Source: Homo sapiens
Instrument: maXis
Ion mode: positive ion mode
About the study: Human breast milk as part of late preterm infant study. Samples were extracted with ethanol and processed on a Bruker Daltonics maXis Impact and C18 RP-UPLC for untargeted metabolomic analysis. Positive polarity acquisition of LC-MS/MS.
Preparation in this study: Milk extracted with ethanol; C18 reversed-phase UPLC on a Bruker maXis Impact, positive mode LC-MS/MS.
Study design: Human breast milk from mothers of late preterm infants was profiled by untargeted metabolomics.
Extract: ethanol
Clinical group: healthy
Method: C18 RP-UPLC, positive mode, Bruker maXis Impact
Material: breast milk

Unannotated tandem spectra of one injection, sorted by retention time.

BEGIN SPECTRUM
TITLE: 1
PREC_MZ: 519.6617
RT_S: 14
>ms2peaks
126.0527/142
138.0532/973
144.0661/118
158.9943/146
168.0640/380
177.0050/142
186.0742/217
189.0044/95
204.0852/323
219.0143/149
261.0265/682
276.0754/111
279.0382/999
280.0399/83
284.0728/100
293.0806/90
321.0482/447
350.9959/84
365.1056/142
366.1381/104
381.0762/228
447.1356/194
END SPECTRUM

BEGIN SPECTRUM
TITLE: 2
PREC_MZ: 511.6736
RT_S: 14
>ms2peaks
138.0532/66
168.0627/38
204.0838/51
331.1008/50
344.9925/58
347.0899/32
365.1044/999
366.1076/175
END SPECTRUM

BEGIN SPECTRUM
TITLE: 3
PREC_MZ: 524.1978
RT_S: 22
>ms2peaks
119.0481/43
123.0438/120
136.0748/726
137.0782/56
147.0426/100
165.0536/979
166.0576/98
182.0802/999
183.0834/115
END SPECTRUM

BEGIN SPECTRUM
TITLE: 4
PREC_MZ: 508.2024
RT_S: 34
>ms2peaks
120.0804/999
121.0828/94
131.0470/57
149.0623/56
166.0849/917
167.0876/104
168.0895/51
365.1044/60
END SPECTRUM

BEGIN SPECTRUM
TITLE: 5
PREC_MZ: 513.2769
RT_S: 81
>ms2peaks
112.0858/51
115.0867/42
209.0937/138
226.1188/59
229.1199/72
240.1446/71
246.1438/67
251.1104/74
268.1388/173
269.1393/33
286.1482/140
287.1514/42
320.1348/33
337.1674/33
341.1474/32
365.1477/40
366.1482/48
383.1671/61
400.1927/560
401.1963/168
433.2197/45
513.2795/999
END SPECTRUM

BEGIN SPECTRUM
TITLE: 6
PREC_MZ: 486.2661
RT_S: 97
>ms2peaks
112.0829/66
115.0803/49
158.0909/70
171.0742/88
271.1772/163
338.1450/149
355.1734/117
373.1811/689
374.1910/195
427.2193/58
486.2697/999
END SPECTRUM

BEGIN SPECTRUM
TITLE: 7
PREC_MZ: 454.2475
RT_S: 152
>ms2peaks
84.0801/185
119.0492/60
129.1013/809
130.1053/60
136.0756/999
137.0778/95
155.1159/70
173.1268/130
185.1269/52
189.0861/107
192.1003/63
200.1380/72
212.1375/66
217.0794/67
226.1186/57
230.1508/164
237.1193/68
244.1355/57
301.1875/64
308.1937/61
315.1634/62
440.2502/94
END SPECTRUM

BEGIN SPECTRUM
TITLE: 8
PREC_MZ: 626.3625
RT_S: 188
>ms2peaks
200.1376/26
209.0916/29
226.1167/24
240.1452/36
251.1118/29
268.1389/99
365.1559/119
382.1833/35
433.2221/24
450.2422/39
467.2711/27
478.9919/25
495.2678/25
513.2792/73
541.0109/53
622.0273/45
623.0327/745
624.0346/188
626.3611/999
END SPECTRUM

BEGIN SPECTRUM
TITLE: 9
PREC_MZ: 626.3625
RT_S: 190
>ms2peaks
540.0080/32
541.0078/120
559.0184/31
622.0276/61
623.0315/999
624.0349/290
626.3623/171
END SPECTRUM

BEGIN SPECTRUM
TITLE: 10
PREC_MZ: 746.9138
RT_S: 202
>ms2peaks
147.1112/90
169.1334/126
183.1487/328
197.1251/69
198.1220/93
211.1439/651
212.1526/114
226.1189/588
226.1551/87
244.1644/480
310.2109/223
452.2185/74
535.3270/105
560.2949/79
565.2988/71
592.3045/409
592.8058/183
593.3076/96
616.2769/84
715.3325/91
715.4126/80
746.9088/999
END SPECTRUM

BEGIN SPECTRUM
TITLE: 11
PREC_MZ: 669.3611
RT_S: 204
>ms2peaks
197.1253/39
198.1321/48
226.1173/38
226.1532/79
227.1622/38
315.1989/45
622.0289/999
623.0276/110
666.8386/43
END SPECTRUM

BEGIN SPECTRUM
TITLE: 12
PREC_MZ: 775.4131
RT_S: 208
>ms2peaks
110.0716/465
136.0759/820
183.1484/865
211.1436/593
230.1135/521
252.1080/519
280.1668/647
316.1880/426
365.2074/503
413.7171/545
427.7125/927
448.2284/769
470.2737/440
476.2366/863
476.7357/555
522.7921/703
523.2957/480
567.2917/890
578.2671/807
691.3517/999
729.4047/582
763.4119/706
END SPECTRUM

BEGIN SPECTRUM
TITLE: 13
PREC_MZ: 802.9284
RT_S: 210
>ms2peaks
70.0656/68
183.1467/70
198.1223/89
226.1170/524
227.1226/63
230.1129/58
248.1252/180
322.1729/70
328.1557/80
339.2008/83
345.1774/999
346.1784/115
377.2235/66
388.1608/56
408.2569/57
436.2599/75
453.2052/70
470.2473/115
599.3199/63
644.0215/92
709.3408/85
726.3669/110
END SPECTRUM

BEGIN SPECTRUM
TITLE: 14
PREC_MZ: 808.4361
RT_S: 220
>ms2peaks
136.0741/504
169.1321/334
183.1482/426
197.1290/390
205.1155/595
211.1444/454
212.1013/309
230.1130/397
252.1081/370
280.1642/531
282.1780/334
365.2046/402
426.2359/325
427.7102/617
448.2289/350
476.2399/666
525.7734/331
572.3270/466
572.8322/367
578.2722/528
640.3256/339
691.3535/999
END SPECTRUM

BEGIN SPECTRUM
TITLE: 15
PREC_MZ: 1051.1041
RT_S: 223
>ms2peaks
183.1478/54
211.1437/133
212.1459/32
218.1106/51
226.1167/69
324.2285/53
325.1843/31
354.1754/102
414.2354/200
415.2374/35
453.2465/100
454.2472/37
552.3167/94
553.3169/38
776.4643/59
875.5361/56
876.5383/40
888.9935/125
889.4929/113
889.9943/70
965.5590/34
1051.1050/999
END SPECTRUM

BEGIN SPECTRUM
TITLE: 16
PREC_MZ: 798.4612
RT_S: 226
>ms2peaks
101.0687/89
183.1539/50
198.1238/55
212.1412/58
226.1198/449
227.1077/48
295.1742/103
305.1644/56
323.1693/458
324.1752/77
325.1873/128
341.1838/180
342.1852/52
345.1754/123
422.2331/60
436.2623/60
438.2335/999
439.2383/247
479.2829/59
488.7868/46
523.3123/67
535.3290/121
END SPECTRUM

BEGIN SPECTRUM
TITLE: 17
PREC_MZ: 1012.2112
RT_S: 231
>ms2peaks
132.0761/320
243.1087/813
316.1867/341
372.1512/999
426.2341/586
485.2357/657
522.7939/521
523.2947/372
598.3182/341
644.8303/321
645.3370/384
701.3765/370
701.8731/248
729.4059/264
735.4085/451
735.9072/467
763.4072/635
764.4167/292
782.9095/352
783.4091/405
996.0280/260
1012.2172/288
END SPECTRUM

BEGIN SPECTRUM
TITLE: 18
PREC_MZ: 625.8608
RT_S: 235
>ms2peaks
116.0698/67
226.1152/32
233.1278/58
261.1245/39
354.1798/38
477.9898/33
478.9932/40
540.0037/54
541.0090/103
552.3158/30
558.0197/33
559.0204/43
622.0309/431
623.0319/999
624.0353/181
END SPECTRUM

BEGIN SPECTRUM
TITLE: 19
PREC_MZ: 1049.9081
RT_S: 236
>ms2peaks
230.1132/153
280.1656/157
298.1746/160
426.2356/187
438.2358/999
439.2384/289
485.2326/324
522.7955/228
523.2991/220
567.2822/168
581.2984/156
598.3242/220
711.4033/153
735.4081/470
735.9130/233
757.9206/219
763.4072/335
764.4108/148
839.4524/289
1044.5875/675
1045.5929/424
1046.6034/157
END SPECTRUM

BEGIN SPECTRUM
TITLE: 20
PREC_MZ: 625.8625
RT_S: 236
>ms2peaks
477.9895/38
540.0054/68
541.0085/76
558.0203/31
622.0300/380
623.0326/999
624.0353/154
END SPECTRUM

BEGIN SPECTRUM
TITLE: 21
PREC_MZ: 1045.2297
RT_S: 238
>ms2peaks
243.1087/920
280.1651/344
298.1771/337
372.1516/999
415.2562/342
426.2341/536
485.2357/737
572.3287/702
572.8291/450
598.3204/479
644.8339/497
645.3373/365
687.3817/386
701.3787/463
701.8790/340
782.9118/578
783.4085/467
784.9428/644
785.4445/706
862.4819/557
996.0272/419
1045.2357/356
END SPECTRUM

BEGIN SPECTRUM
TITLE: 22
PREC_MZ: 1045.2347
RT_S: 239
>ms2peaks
169.1330/315
197.1282/282
243.1080/801
280.1638/365
298.1751/365
372.1511/999
426.2354/498
485.2360/680
572.3278/583
572.8300/411
598.3189/364
644.8337/395
645.3397/341
687.3797/288
701.3791/415
701.8792/329
782.9113/606
783.4123/325
784.9404/494
785.4460/514
862.4741/485
863.4831/273
END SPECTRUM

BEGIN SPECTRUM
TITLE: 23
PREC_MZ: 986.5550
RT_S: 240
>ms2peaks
226.1169/108
244.1652/308
351.2021/529
352.2054/128
378.2142/115
379.1972/842
380.1975/129
396.2209/141
450.2707/156
477.2790/96
478.2664/999
479.2670/255
495.2912/194
590.3679/93
591.3491/348
592.3563/110
608.3793/289
609.3817/142
977.0452/165
977.5483/260
978.0504/123
986.5568/644
END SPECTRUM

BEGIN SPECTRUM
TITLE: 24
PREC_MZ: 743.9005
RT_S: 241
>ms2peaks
157.0963/239
181.0965/107
185.0921/327
217.1334/150
226.1171/310
242.1154/107
244.1662/329
245.1263/133
268.1285/999
269.1330/179
286.1390/764
287.1422/111
339.2007/173
371.2276/205
381.2144/312
399.2211/246
507.2243/210
545.2953/133
582.3627/371
583.3649/124
732.3385/113
743.8999/140
END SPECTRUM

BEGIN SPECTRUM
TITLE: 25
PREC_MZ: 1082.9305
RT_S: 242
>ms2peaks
169.1322/436
197.1278/474
280.1653/434
298.1756/518
356.1941/544
426.2354/848
485.2347/925
572.3285/860
572.8345/518
598.3202/793
701.3807/643
701.8812/431
711.4035/615
757.9198/490
758.4227/492
784.9427/999
785.4460/748
839.4532/612
839.9528/699
840.4542/425
862.4802/790
1082.9331/773
END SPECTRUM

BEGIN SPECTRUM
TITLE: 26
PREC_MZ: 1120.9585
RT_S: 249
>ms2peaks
199.1799/821
227.1734/569
341.2175/557
415.2554/438
426.2346/734
469.2773/451
485.2334/456
572.3293/691
572.8307/467
598.3206/829
711.4044/555
757.9224/471
784.9445/999
785.4415/900
785.9465/473
814.4645/579
814.9635/484
824.4916/468
862.4789/907
895.9974/696
896.4954/665
1120.9592/875
END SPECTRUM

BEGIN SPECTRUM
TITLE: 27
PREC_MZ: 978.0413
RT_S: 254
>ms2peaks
143.1175/60
226.1168/77
244.1651/102
310.2112/56
351.2024/460
352.2068/84
379.1974/765
380.2011/176
450.2706/207
451.2750/47
478.2659/999
479.2686/276
480.2698/51
584.3077/58
584.8022/45
591.3505/363
592.3511/134
682.3735/92
682.8728/61
738.9083/78
739.4092/67
739.9107/45
END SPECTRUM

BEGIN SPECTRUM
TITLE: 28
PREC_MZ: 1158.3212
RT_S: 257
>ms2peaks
199.1808/597
227.1733/999
340.2603/310
415.2525/273
426.2349/453
572.3275/341
666.3565/261
711.4008/284
784.9435/669
785.4448/497
785.9473/308
814.4640/304
824.4880/266
862.4818/608
863.4800/371
871.0052/423
871.5020/424
952.5311/420
1143.6553/828
1144.6624/488
1145.6580/261
1158.3159/823
END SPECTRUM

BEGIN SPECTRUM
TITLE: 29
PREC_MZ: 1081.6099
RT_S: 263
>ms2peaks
136.0738/216
169.1306/246
197.1277/252
205.1176/332
280.1645/414
298.1764/228
390.2279/492
425.7485/999
426.2413/869
455.2710/406
482.2908/674
482.7921/363
538.8328/533
539.3335/341
572.3289/552
572.8313/421
729.4067/269
780.9465/300
781.4456/236
784.9447/454
785.4458/346
862.4765/483
END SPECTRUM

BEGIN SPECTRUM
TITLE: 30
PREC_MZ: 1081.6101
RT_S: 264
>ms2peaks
136.0742/225
169.1333/296
197.1274/340
205.1173/264
280.1649/241
390.2299/475
390.7323/249
425.7478/999
426.2407/814
455.2735/346
456.2768/214
482.2888/710
482.7896/364
538.8323/450
572.3287/614
572.8310/383
729.4017/281
780.9456/252
784.9426/279
785.4462/247
862.4783/471
863.4832/245
END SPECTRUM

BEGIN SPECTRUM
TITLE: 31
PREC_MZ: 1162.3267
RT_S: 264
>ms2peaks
226.1177/300
244.1640/140
309.1549/142
327.1638/200
355.2321/169
422.2379/128
436.2569/164
440.2479/144
469.2748/196
511.2872/496
512.2864/133
624.3726/272
687.3818/999
687.8821/720
688.3824/315
697.3702/135
999.0640/172
999.5694/233
1051.5994/367
1052.5966/246
1056.1096/137
1059.6161/105
END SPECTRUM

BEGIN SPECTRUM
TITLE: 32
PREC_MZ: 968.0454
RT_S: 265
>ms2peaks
136.0756/300
169.1331/341
197.1280/359
226.1173/999
230.1114/275
280.1651/387
298.1751/321
339.2033/542
341.1469/224
426.2347/379
454.2625/258
507.2242/244
522.7952/480
523.2958/302
603.3478/241
659.8905/237
763.4155/280
850.4511/253
906.4914/241
906.9907/285
964.5233/498
965.0272/316
END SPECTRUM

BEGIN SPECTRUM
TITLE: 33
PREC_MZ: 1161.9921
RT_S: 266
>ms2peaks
226.1156/367
327.1650/205
355.2335/155
410.2390/129
422.2394/185
436.2553/187
440.2507/215
469.2739/213
511.2891/477
624.3702/312
625.3806/141
687.3813/999
687.8860/755
688.3900/331
688.8892/137
999.0697/139
999.5693/225
1000.0682/120
1051.5927/387
1052.6047/172
1055.6122/174
1056.1018/124
END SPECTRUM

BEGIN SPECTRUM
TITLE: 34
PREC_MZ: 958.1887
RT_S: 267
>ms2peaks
138.0546/134
168.0656/108
185.1627/86
186.0747/92
198.1231/81
204.0835/168
211.1426/102
226.1186/358
257.1233/78
323.1670/225
339.2038/112
341.1852/130
366.1392/172
436.2547/129
438.2343/999
439.2358/279
440.2533/77
470.2367/78
511.2824/124
598.2999/115
624.3765/119
697.3687/118
END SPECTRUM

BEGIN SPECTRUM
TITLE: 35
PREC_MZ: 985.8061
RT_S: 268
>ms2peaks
136.0744/476
143.1171/401
169.1329/724
183.1482/376
197.1283/788
211.1420/321
230.1124/314
280.1642/613
282.1795/293
298.1758/393
325.1864/969
365.2056/308
396.2237/857
426.2356/555
448.2296/320
509.3077/563
522.7941/999
523.2943/709
622.3922/468
729.4045/458
763.4109/725
834.4499/416
END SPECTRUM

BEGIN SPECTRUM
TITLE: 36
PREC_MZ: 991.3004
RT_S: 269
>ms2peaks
136.0752/648
169.1326/618
197.1275/692
205.1189/746
280.1641/849
282.1801/384
298.1766/534
325.1869/465
365.2054/457
396.2249/454
426.2345/638
448.2295/486
495.2930/400
572.3289/999
572.8316/746
603.3494/665
603.8494/392
608.3790/480
659.8893/430
721.4636/407
729.4030/484
862.4803/729
END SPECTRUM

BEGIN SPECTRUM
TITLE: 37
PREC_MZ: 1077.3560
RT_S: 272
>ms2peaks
136.0744/593
169.1333/450
197.1269/606
205.1174/829
230.1121/478
280.1646/779
282.1808/400
298.1754/622
381.7170/493
417.2379/784
426.2328/949
438.2445/999
448.2289/501
473.7766/784
530.3208/413
572.3281/967
572.8312/798
729.4037/602
784.9438/526
785.4458/593
862.4772/769
946.5493/402
END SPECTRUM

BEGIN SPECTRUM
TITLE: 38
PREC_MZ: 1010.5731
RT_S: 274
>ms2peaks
136.0745/396
143.1177/388
169.1328/732
183.1480/406
197.1279/595
205.1176/674
211.1427/393
230.1113/340
280.1651/576
298.1750/411
325.1859/999
365.2049/371
396.2232/752
426.2342/584
448.2308/334
509.3095/650
572.3286/861
572.8316/760
622.3934/534
729.4061/461
862.4800/657
863.4861/341
END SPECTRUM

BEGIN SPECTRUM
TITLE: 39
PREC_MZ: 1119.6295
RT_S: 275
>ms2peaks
198.1221/74
226.1181/675
227.1196/91
323.1720/161
327.1656/78
341.1823/999
342.1837/190
355.2343/95
436.2584/96
440.2517/104
511.2890/173
533.3067/73
624.3699/134
697.3746/65
719.3903/56
887.4791/136
888.4814/83
905.4888/170
906.4894/116
1051.5934/157
1052.6045/95
1059.6294/72
END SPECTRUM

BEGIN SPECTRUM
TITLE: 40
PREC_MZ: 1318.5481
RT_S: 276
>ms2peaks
226.1186/324
300.1705/389
354.1765/582
369.1930/443
387.2021/440
426.2353/380
453.2455/452
468.2609/564
552.3143/437
572.3290/535
572.8314/326
784.9447/622
785.4456/639
856.5005/295
862.4792/601
906.0345/432
906.5359/442
955.5702/565
956.0691/598
956.5733/362
1143.6559/999
1144.6559/625
END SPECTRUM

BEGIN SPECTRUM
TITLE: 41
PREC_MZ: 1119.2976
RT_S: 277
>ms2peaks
183.1487/110
198.1244/151
226.1179/736
227.1193/109
323.1688/152
327.1599/79
341.1815/999
342.1848/187
436.2548/107
440.2495/99
511.2812/178
512.2879/84
533.3046/92
624.3694/184
697.3730/86
887.4802/144
888.4880/91
905.4863/145
906.4897/115
1051.6008/178
1052.5975/84
1059.6195/81
END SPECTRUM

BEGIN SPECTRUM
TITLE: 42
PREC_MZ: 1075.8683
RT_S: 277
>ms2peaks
70.0658/35
136.0759/94
183.1475/129
185.1618/70
211.1442/47
213.1565/117
215.1383/999
216.1416/118
226.1174/68
310.2129/150
354.1758/88
378.2014/210
379.2044/69
395.2982/37
423.3005/47
453.2498/66
552.3148/84
577.3103/35
691.3543/35
740.3704/55
762.4470/34
954.5037/34
END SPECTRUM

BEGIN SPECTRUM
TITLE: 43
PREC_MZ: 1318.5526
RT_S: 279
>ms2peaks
300.1696/528
354.1776/526
369.1930/545
387.2021/507
426.2359/425
453.2452/542
468.2617/681
552.3138/479
572.3301/634
572.8302/426
784.9451/779
785.4445/623
856.5004/376
862.4783/552
906.0322/490
906.5344/512
907.0369/378
955.5667/525
956.0697/739
956.5717/408
1143.6578/999
1144.6595/720
END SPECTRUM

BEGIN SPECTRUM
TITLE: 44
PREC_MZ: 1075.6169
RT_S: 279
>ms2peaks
136.0762/100
183.1446/124
185.1674/53
211.1452/152
213.1582/88
215.1386/999
216.1415/144
226.1183/140
261.1253/45
310.2112/126
354.1754/156
356.1934/47
378.2026/203
379.2080/92
423.2947/98
436.2304/46
453.2482/107
454.2560/57
464.2142/55
552.3179/50
740.3718/44
787.4355/47
END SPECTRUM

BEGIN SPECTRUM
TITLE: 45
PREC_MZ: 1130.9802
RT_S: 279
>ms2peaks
183.1484/787
185.1647/395
197.1273/340
205.1178/347
211.1432/623
213.1596/574
215.1381/572
226.1189/460
230.1123/255
280.1638/354
282.1826/495
310.2137/999
354.1785/350
408.2281/337
423.2962/472
426.2356/551
453.2457/473
552.3137/430
572.3315/684
572.8314/266
784.9396/309
862.4855/408
END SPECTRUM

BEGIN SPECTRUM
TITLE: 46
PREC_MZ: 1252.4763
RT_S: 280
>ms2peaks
183.1474/255
211.1438/301
213.1595/150
215.1383/999
216.1424/100
230.1152/79
280.1664/107
282.1806/372
283.1863/85
286.1732/207
298.1783/83
310.2093/126
354.1722/92
395.3000/96
423.2956/200
426.2338/167
453.2449/92
496.3147/505
497.3128/114
511.2929/79
552.3141/122
707.4109/85
END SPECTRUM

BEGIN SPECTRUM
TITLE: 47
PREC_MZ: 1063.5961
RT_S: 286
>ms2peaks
115.0847/40
183.1486/71
198.1248/61
211.1399/52
226.1177/333
227.1220/44
230.1133/42
248.1219/41
323.1705/50
327.1668/60
328.1538/55
345.1761/999
346.1786/147
436.2545/208
437.2551/40
452.2900/42
555.3124/75
598.2978/33
697.3689/37
780.4254/83
781.4278/36
855.9858/33
END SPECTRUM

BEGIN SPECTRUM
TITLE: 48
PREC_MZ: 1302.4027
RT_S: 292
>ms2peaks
183.1487/71
226.1175/240
309.1559/53
323.1705/190
327.1648/89
341.1813/61
355.2323/61
422.2405/49
436.2572/104
438.2349/999
439.2378/201
440.2478/79
511.2868/162
624.3702/175
625.3714/65
697.3716/62
862.4784/52
946.5394/46
1051.5968/151
1052.6058/72
1059.6234/69
1143.6498/62
END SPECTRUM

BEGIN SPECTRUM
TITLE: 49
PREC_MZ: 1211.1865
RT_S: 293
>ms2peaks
183.1489/91
211.1423/103
226.1177/433
244.1661/157
309.1553/138
323.1715/157
327.1660/157
436.2538/302
438.2345/123
440.2504/147
469.2782/231
511.2879/273
598.3058/84
624.3737/224
687.3827/999
687.8833/866
688.3826/322
688.8904/82
697.3753/100
1204.1802/108
1204.6709/129
1205.1711/83
END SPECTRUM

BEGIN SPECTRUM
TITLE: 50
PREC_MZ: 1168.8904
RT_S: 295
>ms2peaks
183.1476/76
198.1245/83
226.1173/405
227.1225/59
248.1238/89
268.1292/147
286.1383/148
323.1689/77
327.1650/96
328.1493/76
345.1763/999
346.1782/157
371.2269/77
381.2128/141
399.2217/143
436.2558/307
437.2579/65
507.2256/61
555.3188/112
713.3638/57
780.4255/126
781.4235/56
END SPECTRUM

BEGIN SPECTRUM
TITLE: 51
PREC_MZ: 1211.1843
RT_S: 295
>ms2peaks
183.1476/161
226.1174/507
244.1660/123
323.1716/319
327.1655/250
436.2563/509
437.2541/120
438.2346/609
440.2484/172
469.2737/174
511.2878/329
512.2975/118
598.3074/122
624.3718/262
687.3835/999
687.8851/823
688.3876/346
697.3732/116
744.4246/109
1059.6235/127
1060.6195/127
1204.6799/131
END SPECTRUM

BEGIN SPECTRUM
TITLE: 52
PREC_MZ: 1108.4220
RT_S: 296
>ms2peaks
183.1486/81
198.1227/75
211.1443/70
226.1179/460
227.1208/50
248.1217/57
323.1702/63
327.1653/80
328.1497/66
339.2008/47
345.1767/999
346.1799/171
408.2579/84
436.2555/341
437.2586/82
555.3140/144
556.3111/53
598.3033/76
640.3776/62
697.3705/56
780.4235/194
781.4311/73
END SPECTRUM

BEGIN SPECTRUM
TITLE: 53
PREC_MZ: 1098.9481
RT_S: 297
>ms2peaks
116.0693/205
157.0963/127
183.1500/124
185.0908/158
226.1184/423
227.1036/320
244.1286/203
268.1281/654
286.1393/999
287.1423/165
371.2307/317
381.2139/659
382.2168/135
399.2251/760
400.2242/134
438.2335/279
452.2867/133
507.2263/126
1060.5974/195
1060.9276/163
1061.2623/135
1098.9454/365
END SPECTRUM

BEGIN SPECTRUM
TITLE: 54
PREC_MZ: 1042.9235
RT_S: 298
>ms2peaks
101.0707/80
183.1478/127
211.1436/132
226.1176/406
323.1710/218
327.1657/91
339.2014/76
341.1810/110
342.1834/75
436.2550/217
438.2349/999
439.2372/224
440.2451/91
470.2423/88
484.7867/58
511.2874/129
598.3024/123
624.3713/86
640.3807/125
640.8849/63
697.3734/62
946.5372/67
END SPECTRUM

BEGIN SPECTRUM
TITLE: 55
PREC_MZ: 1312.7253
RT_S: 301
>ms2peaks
183.1495/355
211.1440/291
226.1179/999
323.1714/334
327.1661/352
340.1602/249
367.2333/250
410.2390/438
436.2566/480
453.2458/351
511.2870/419
566.3287/247
572.3286/219
624.3710/460
697.3690/217
855.9891/225
856.4958/217
862.4743/370
1051.5728/218
1072.6001/223
1143.6539/261
1204.6743/260
END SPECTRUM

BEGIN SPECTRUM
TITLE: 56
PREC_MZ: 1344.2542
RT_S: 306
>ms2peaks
226.1175/124
268.1291/37
286.1382/80
323.1705/152
327.1665/36
341.1855/71
342.1840/33
371.2295/49
381.2149/69
399.2247/72
436.2532/99
437.2597/33
438.2354/999
439.2376/206
440.2467/70
511.2877/91
551.3193/33
624.3704/60
905.4467/33
946.5360/35
1059.6200/61
1060.6051/33
END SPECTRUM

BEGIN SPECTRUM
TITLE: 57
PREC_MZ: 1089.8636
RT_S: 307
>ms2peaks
183.1487/391
198.1232/197
211.1435/335
226.1181/999
268.1289/562
286.1410/564
323.1710/382
327.1668/270
354.1758/288
371.2297/242
381.2136/464
399.2238/499
436.2552/463
440.2513/193
453.2457/202
511.2890/321
572.3305/260
598.3062/205
624.3749/390
697.3712/180
1059.6301/200
1060.5951/189
END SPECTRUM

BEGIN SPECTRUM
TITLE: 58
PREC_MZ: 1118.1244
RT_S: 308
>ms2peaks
120.0798/296
169.0964/446
183.1472/379
211.1442/390
226.1190/999
227.1752/419
244.1652/402
268.1658/539
340.1609/660
367.2344/367
410.2398/720
453.2444/638
473.2406/409
566.3306/628
584.3074/600
584.8077/474
621.8670/307
677.3970/313
682.3712/325
862.4709/494
889.5461/312
1072.6079/410
END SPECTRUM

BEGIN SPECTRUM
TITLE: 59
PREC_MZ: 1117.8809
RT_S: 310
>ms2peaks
211.1439/339
226.1187/841
227.1742/382
244.1624/315
268.1644/593
340.1627/898
367.2339/568
410.2398/743
453.2460/607
473.2415/437
566.3317/639
584.3073/999
584.8116/410
621.8646/346
677.3972/349
682.3704/477
683.3747/372
733.4283/367
776.4655/340
862.4712/330
1072.6161/422
1073.6206/304
END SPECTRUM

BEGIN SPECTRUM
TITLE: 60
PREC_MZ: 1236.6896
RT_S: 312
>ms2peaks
183.1489/88
198.1215/106
211.1389/80
226.1179/726
227.1210/140
268.1314/126
286.1407/173
323.1702/142
327.1635/93
341.1811/999
342.1863/213
381.2123/158
399.2234/203
436.2557/216
511.2874/161
533.3091/83
624.3697/96
697.3759/80
887.4809/102
905.4921/150
1059.6257/171
1060.5914/91
END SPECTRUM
